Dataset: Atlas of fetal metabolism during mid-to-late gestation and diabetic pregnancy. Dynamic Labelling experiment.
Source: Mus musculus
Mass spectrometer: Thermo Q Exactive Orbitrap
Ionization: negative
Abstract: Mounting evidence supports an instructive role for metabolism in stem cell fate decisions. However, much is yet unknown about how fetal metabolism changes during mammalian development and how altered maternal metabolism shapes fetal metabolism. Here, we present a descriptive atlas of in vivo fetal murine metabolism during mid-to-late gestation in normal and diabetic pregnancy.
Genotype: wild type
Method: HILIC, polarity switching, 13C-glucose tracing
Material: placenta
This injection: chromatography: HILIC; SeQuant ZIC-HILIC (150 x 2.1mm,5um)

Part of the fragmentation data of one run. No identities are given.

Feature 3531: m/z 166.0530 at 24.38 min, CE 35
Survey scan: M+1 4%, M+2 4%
{"mz_values": [79.9559, 80.9638, 166.0531], "intensity_values": [36, 3, 100]}

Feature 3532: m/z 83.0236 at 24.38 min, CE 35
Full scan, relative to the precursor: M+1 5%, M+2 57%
{"mz_values": [52.2731, 52.4445, 59.9839, 60.5604, 61.3243, 62.8443, 80.5201, 83.0237], "intensity_values": [2, 2, 14, 2, 2, 2, 2, 100]}

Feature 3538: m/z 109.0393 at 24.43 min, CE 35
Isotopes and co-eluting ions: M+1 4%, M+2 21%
{"mz_values": [50.3079, 52.6769, 78.1275], "intensity_values": [92, 100, 90]}

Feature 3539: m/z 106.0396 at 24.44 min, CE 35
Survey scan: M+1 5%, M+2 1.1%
{"mz_values": [64.0177, 65.0132, 88.1033, 89.0193, 106.0396], "intensity_values": [10, 13, 2, 2, 100]}

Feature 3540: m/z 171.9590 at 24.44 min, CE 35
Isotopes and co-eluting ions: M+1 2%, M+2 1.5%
{"mz_values": [54.1120, 65.9946, 80.0222, 88.6031, 93.3167, 100.5465, 121.3134, 141.2476, 141.3699, 159.5138, 161.6792], "intensity_values": [54, 100, 66, 63, 70, 74, 64, 74, 66, 81, 71]}

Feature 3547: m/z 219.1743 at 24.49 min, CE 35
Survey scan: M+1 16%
{"mz_values": [84.0381, 219.1745], "intensity_values": [1, 100]}

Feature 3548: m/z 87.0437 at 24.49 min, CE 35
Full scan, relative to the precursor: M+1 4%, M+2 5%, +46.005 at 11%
{"mz_values": [56.5719, 57.3485, 62.1206, 70.5091, 87.0437], "intensity_values": [3, 3, 4, 3, 100]}

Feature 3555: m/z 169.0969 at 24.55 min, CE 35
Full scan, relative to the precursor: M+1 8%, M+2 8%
{"mz_values": [65.9713, 68.0129, 71.0124, 82.0285, 88.8671, 125.0960, 169.0971], "intensity_values": [2, 2, 7, 2, 1, 2, 100]}

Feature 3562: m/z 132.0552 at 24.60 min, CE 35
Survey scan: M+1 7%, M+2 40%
{"mz_values": [53.9533, 75.9401, 96.8864, 106.0393, 112.9843, 115.9193], "intensity_values": [4, 4, 6, 7, 6, 100]}

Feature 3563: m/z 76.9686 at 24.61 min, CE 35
{"mz_values": [59.9657, 76.9686], "intensity_values": [1, 100]}

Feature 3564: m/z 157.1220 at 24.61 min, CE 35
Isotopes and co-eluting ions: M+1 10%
{"mz_values": [50.9761, 58.9519, 113.0595, 157.1221], "intensity_values": [2, 2, 12, 100]}

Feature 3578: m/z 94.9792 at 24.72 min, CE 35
{"mz_values": [76.9686, 94.9792], "intensity_values": [100, 76]}

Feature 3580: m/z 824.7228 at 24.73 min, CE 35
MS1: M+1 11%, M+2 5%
{"mz_values": [67.0994, 177.0822, 506.8320, 525.2637, 545.4797, 612.7922, 727.2274], "intensity_values": [24, 30, 54, 30, 40, 100, 33]}

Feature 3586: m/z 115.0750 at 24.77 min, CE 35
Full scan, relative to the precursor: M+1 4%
{"mz_values": [59.9837, 71.0124, 71.0488, 115.0749], "intensity_values": [5, 21, 22, 100]}

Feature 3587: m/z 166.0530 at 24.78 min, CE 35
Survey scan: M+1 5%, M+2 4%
{"mz_values": [79.9559, 80.9636, 166.0531], "intensity_values": [39, 3, 100]}

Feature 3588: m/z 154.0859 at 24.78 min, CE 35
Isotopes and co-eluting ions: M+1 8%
{"mz_values": [61.9757, 96.0312, 110.0597, 127.0498, 148.8995, 154.0859], "intensity_values": [7, 6, 7, 7, 7, 100]}

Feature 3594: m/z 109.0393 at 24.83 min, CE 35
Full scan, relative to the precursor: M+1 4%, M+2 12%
{"mz_values": [63.9362, 64.4353, 70.1089, 75.8305, 81.1035], "intensity_values": [71, 77, 79, 87, 100]}

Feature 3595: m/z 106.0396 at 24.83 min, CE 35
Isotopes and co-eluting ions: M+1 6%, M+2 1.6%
{"mz_values": [64.0178, 65.0131, 77.8930, 83.0478, 83.1138, 106.0396], "intensity_values": [9, 12, 1, 1, 1, 100]}

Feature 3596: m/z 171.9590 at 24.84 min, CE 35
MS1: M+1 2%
{"mz_values": [54.9584, 65.9946, 82.8682], "intensity_values": [35, 100, 37]}

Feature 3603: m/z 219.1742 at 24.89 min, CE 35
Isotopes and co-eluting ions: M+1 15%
{"mz_values": [75.0450, 219.1744], "intensity_values": [1, 100]}

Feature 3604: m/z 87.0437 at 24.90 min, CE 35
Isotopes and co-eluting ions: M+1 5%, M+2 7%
{"mz_values": [51.0286, 66.2629, 73.7467, 77.1260, 82.0148, 87.0437], "intensity_values": [3, 4, 4, 4, 4, 100]}

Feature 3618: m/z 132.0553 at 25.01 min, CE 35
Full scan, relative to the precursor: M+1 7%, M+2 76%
{"mz_values": [50.9024, 58.9095, 106.0395, 115.9192], "intensity_values": [4, 4, 6, 100]}

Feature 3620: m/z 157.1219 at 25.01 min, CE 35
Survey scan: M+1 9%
{"mz_values": [79.9665, 90.0945, 95.9924, 113.0592, 157.1221], "intensity_values": [2, 2, 2, 16, 100]}

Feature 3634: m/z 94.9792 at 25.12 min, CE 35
{"mz_values": [76.9686, 94.9792], "intensity_values": [100, 76]}

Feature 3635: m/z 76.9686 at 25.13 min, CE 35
{"mz_values": [59.9659, 76.9686], "intensity_values": [1, 100]}

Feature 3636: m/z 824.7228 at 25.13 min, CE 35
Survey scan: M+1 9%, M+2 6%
{"mz_values": [185.1693, 442.1173, 506.8352, 612.7941], "intensity_values": [21, 22, 28, 100]}

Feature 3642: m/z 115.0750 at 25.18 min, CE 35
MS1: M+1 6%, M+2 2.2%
{"mz_values": [71.0125, 71.0488, 115.0750], "intensity_values": [27, 11, 100]}

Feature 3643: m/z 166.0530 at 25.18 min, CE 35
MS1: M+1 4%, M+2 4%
{"mz_values": [79.9559, 80.9639, 166.0531], "intensity_values": [38, 3, 100]}

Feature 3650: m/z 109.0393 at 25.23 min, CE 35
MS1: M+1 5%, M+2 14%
{"mz_values": [73.6798, 81.1789, 96.7956], "intensity_values": [100, 94, 94]}

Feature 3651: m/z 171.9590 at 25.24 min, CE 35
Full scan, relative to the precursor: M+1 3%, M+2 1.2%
{"mz_values": [65.9947, 67.9041, 145.0254], "intensity_values": [100, 36, 45]}

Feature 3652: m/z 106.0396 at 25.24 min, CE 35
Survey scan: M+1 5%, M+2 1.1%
{"mz_values": [50.9472, 64.0178, 65.0132, 106.0397], "intensity_values": [1, 10, 10, 100]}

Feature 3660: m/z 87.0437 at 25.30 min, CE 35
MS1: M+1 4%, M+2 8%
{"mz_values": [50.7874, 53.5670, 74.8467, 87.0437], "intensity_values": [3, 3, 3, 100]}

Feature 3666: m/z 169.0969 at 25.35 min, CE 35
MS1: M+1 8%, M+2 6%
{"mz_values": [56.0803, 60.9368, 71.0125, 125.0955, 140.0700, 169.0970], "intensity_values": [1, 1, 8, 4, 3, 100]}

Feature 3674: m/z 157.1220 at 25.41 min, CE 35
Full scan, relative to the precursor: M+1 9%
{"mz_values": [90.8625, 113.0595, 157.1220], "intensity_values": [2, 14, 100]}

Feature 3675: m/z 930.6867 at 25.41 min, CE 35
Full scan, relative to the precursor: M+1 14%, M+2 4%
{"mz_values": [72.6721, 73.6696, 125.1760, 140.0883, 718.7577], "intensity_values": [68, 68, 75, 76, 100]}

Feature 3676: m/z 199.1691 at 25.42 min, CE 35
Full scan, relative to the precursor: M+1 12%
{"mz_values": [50.9128, 65.8902, 73.0345, 126.1379, 128.9953, 199.1691], "intensity_values": [3, 4, 4, 5, 10, 100]}

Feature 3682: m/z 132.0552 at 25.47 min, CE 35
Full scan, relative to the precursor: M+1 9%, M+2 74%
{"mz_values": [60.7419, 77.4188, 80.4344, 80.8688, 115.9193], "intensity_values": [4, 4, 4, 4, 100]}

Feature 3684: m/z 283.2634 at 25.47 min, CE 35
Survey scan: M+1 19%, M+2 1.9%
{"mz_values": [112.0909, 283.2635], "intensity_values": [1, 100]}

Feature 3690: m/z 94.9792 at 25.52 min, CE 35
{"mz_values": [76.9686, 94.9792], "intensity_values": [100, 84]}

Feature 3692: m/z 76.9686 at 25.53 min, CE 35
{"mz_values": [59.9658, 59.9838, 76.9686], "intensity_values": [1, 1, 100]}

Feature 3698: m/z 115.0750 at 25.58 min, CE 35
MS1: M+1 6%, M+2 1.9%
{"mz_values": [59.9839, 71.0123, 71.0489, 90.9840, 115.0750], "intensity_values": [9, 22, 19, 4, 100]}

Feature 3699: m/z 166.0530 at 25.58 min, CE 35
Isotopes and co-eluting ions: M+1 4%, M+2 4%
{"mz_values": [79.9559, 80.9637, 166.0531], "intensity_values": [36, 3, 100]}

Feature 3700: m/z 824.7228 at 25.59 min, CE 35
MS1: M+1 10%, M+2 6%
{"mz_values": [128.1524, 188.9372, 224.8935, 400.8665, 491.8424, 506.8282, 594.1859, 612.7955, 718.7577, 755.5895], "intensity_values": [13, 18, 15, 20, 17, 39, 18, 100, 28, 17]}

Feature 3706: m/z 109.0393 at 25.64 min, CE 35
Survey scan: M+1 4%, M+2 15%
{"mz_values": [51.1487, 54.8272, 57.2957, 66.7830, 96.8054], "intensity_values": [71, 65, 62, 81, 100]}

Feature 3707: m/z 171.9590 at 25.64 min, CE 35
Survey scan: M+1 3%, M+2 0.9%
{"mz_values": [65.9946, 74.9870, 78.8999], "intensity_values": [100, 35, 35]}

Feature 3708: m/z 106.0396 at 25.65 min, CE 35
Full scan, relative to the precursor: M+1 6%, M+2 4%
{"mz_values": [62.8882, 64.0177, 65.0131, 72.8844, 106.0396], "intensity_values": [2, 9, 13, 2, 100]}

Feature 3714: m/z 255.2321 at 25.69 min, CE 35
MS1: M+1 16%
{"mz_values": [166.0533, 255.2323], "intensity_values": [3, 100]}

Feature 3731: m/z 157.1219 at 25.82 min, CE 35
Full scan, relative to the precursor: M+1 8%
{"mz_values": [113.0593, 157.1221], "intensity_values": [14, 100]}

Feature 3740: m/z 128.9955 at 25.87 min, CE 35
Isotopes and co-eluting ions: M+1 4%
{"mz_values": [58.9925, 68.9943, 82.0603, 85.0282, 91.9150, 128.9955], "intensity_values": [92, 81, 4, 14, 4, 100]}

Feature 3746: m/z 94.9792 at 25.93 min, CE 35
{"mz_values": [76.9686, 94.9792], "intensity_values": [100, 86]}

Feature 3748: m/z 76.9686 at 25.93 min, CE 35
{"mz_values": [75.9608, 76.9686], "intensity_values": [8, 100]}

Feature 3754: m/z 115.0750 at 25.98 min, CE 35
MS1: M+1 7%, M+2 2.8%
{"mz_values": [56.8987, 59.0124, 59.9837, 66.9692, 71.0123, 71.0487, 115.0749], "intensity_values": [4, 5, 10, 5, 22, 17, 100]}

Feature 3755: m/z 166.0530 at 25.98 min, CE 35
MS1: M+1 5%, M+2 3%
{"mz_values": [79.9559, 80.9637, 166.0531], "intensity_values": [38, 3, 100]}

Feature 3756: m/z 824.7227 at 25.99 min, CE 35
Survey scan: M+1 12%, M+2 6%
{"mz_values": [93.9681, 166.9497, 188.9366, 463.3531, 506.8282, 612.7979, 612.8901, 643.4095, 648.5640], "intensity_values": [18, 19, 18, 19, 45, 100, 24, 18, 18]}

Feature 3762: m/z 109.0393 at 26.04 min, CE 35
{"mz_values": [91.1840, 94.3804], "intensity_values": [100, 70]}

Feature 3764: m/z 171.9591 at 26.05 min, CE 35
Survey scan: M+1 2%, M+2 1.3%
{"mz_values": [57.0585, 65.9947, 132.9452, 147.8189], "intensity_values": [18, 100, 26, 22]}

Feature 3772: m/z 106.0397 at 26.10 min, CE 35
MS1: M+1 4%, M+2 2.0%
{"mz_values": [60.9621, 64.0178, 65.0131, 65.0160, 106.0396], "intensity_values": [2, 10, 12, 2, 100]}

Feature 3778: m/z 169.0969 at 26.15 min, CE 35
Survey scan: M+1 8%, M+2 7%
{"mz_values": [68.0490, 71.0123, 125.0960, 169.0970], "intensity_values": [2, 5, 5, 100]}

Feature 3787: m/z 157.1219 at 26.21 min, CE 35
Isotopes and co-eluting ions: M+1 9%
{"mz_values": [78.0524, 113.0594, 113.0959, 129.0544, 157.1221], "intensity_values": [2, 10, 3, 4, 100]}

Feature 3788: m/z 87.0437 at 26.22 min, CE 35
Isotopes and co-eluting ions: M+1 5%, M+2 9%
{"mz_values": [65.2599, 70.1680, 87.0437], "intensity_values": [4, 4, 100]}
